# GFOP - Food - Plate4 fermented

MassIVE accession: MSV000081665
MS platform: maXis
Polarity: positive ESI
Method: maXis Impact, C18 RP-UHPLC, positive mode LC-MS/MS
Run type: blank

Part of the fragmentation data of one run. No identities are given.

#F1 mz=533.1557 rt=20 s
**Dominant** 191.039 200.044 272.066 281.071 362.097
**Major** 263.060 321.051 353.091
**Minor** 145.050 182.034 209.053 261.029 279.041 282.072

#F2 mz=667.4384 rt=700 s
**Dominant** 667.448
**Minor** 424.265

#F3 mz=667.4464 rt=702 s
**Dominant** 667.447
**Minor** 447.290 505.325 621.420 664.463

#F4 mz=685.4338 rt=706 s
**Dominant** 685.436
**Trace** 683.444

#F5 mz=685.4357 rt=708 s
**Dominant** 685.436

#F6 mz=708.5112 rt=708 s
**Dominant** 495.266 551.328 607.390 663.454
**Major** 496.274 552.332 608.391 664.456
**Minor** 439.201 497.271 553.330 609.394 665.423 665.467

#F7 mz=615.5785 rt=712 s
**Dominant** 615.580

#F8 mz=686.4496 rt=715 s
**Dominant** 686.445
**Minor** 671.115 683.439

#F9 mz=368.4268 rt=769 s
**Dominant** 368.426
**Major** 324.325
**Minor** 325.331

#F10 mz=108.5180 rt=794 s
**Dominant** 57.939 72.938 87.006 97.010 99.949 106.015
**Major** 90.950 101.949 102.957
